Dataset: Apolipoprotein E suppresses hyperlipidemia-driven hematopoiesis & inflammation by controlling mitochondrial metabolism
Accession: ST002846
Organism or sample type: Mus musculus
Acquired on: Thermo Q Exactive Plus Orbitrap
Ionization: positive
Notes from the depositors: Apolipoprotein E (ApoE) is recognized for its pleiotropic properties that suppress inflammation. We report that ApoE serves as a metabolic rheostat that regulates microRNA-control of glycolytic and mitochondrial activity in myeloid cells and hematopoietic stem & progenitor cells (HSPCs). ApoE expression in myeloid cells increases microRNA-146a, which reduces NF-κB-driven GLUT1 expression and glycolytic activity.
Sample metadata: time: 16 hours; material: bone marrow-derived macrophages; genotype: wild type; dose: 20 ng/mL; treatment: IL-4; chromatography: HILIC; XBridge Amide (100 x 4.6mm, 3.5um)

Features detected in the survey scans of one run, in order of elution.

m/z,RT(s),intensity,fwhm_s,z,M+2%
89.840,218,1.1e6,8,-,-
90.066,218,9.9e5,7,-,-
89.953,218,9.9e5,7,-,-
782.598,218,9.2e5,10,1,-
848.554,218,9.2e5,8,1,-
372.347,218,8.3e5,7,1,-
820.583,218,7.5e5,7,-,-
261.074,218,7.0e5,8,-,-
85.396,218,6.1e5,7,-,-
89.952,218,5.7e5,7,-,-
90.177,218,4.8e5,7,-,-
828.552,218,4.4e5,8,1,-
89.616,218,4.1e5,7,-,-
503.458,218,3.9e5,8,-,-
328.196,218,3.4e5,8,-,-
245.100,218,3.3e5,7,-,-
85.508,218,2.7e5,7,-,-
85.398,219,1.1e6,7,-,-
275.126,219,8.2e5,8,-,-
778.572,219,8.0e5,10,1,-
764.557,219,6.8e5,10,1,-
89.618,219,6.8e5,7,-,-
305.100,219,5.7e5,8,-,-
254.196,219,5.3e5,8,-,-
223.118,219,5.3e5,8,-,-
85.510,219,4.9e5,7,-,-
844.523,219,4.0e5,10,1,-
866.631,219,3.6e5,13,-,-
346.332,219,2.2e5,18,-,-
195.123,219,1.6e5,8,-,-
349.126,219,1.6e5,10,-,-
754.572,221,1.5e6,8,1,15
87.063,221,1.3e6,8,-,-
772.619,221,1.3e6,10,1,14
776.557,221,1.2e6,10,1,-
259.152,221,1.1e6,8,-,-
774.542,221,9.5e5,10,1,-
87.061,221,6.1e5,10,-,-
117.091,221,5.9e5,8,-,-
800.614,221,4.7e5,10,1,-
840.619,221,4.2e5,8,1,-
86.727,221,3.6e5,8,-,-
434.780,221,2.4e5,7,-,-
414.270,221,2.1e5,13,-,-
86.726,221,1.9e5,7,-,-
844.651,221,1.8e5,7,-,-
371.290,221,1.5e5,13,-,-
195.641,221,1.3e5,7,-,-
66.034,221,1.3e5,25,-,-
96.056,221,1.1e5,15,-,-
778.536,223,1.5e6,8,1,-
86.950,223,1.4e6,8,-,-
770.564,223,1.4e6,8,1,-
792.551,223,1.3e6,8,1,-
774.597,223,1.2e6,8,1,-
87.399,223,1.2e6,8,-,-
824.553,223,7.5e5,8,1,-
87.398,223,6.2e5,8,-,-
87.511,223,5.1e5,8,-,-
738.542,223,5.0e5,10,1,-
84.395,223,3.4e5,7,-,-
730.572,223,3.0e5,7,-,-
87.287,223,3.0e5,7,-,-
87.509,223,2.9e5,8,-,-
818.508,223,2.8e5,7,-,-
458.296,223,2.5e5,10,-,-
158.118,223,2.3e5,18,-,-
802.534,223,2.0e5,8,-,-
293.232,223,1.7e5,13,-,-
374.254,223,1.2e5,18,-,-
238.165,223,1.1e5,8,-,-
84.285,224,1.5e6,7,-,-
728.522,224,1.4e6,8,1,-
239.079,224,1.3e6,8,-,-
798.537,224,1.2e6,8,1,-
796.524,224,1.1e6,8,1,-
712.527,224,9.9e5,7,1,-
716.557,224,8.4e5,7,1,-
790.536,224,7.8e5,8,1,-
84.283,224,7.8e5,7,-,-
84.620,224,7.7e5,7,-,-
330.264,224,6.3e5,15,-,-
218.982,224,5.3e5,8,-,-
752.519,224,4.6e5,8,-,-
568.361,224,4.5e5,7,-,-
546.349,224,4.3e5,7,-,-
722.511,224,3.9e5,8,-,-
84.619,224,3.8e5,7,-,-
449.149,224,2.9e5,7,-,-
816.620,224,2.5e5,8,-,-
190.144,224,2.4e5,7,-,-
81.169,224,1.8e5,7,-,-
794.507,224,1.7e5,7,-,-
80.049,224,1.6e5,10,-,-
87.286,224,1.3e5,8,-,-
271.190,224,1.1e5,12,-,-
384.253,226,9.3e5,7,-,-
81.393,226,9.1e5,8,-,-
740.521,226,9.0e5,7,-,-
81.505,226,8.0e5,7,-,-
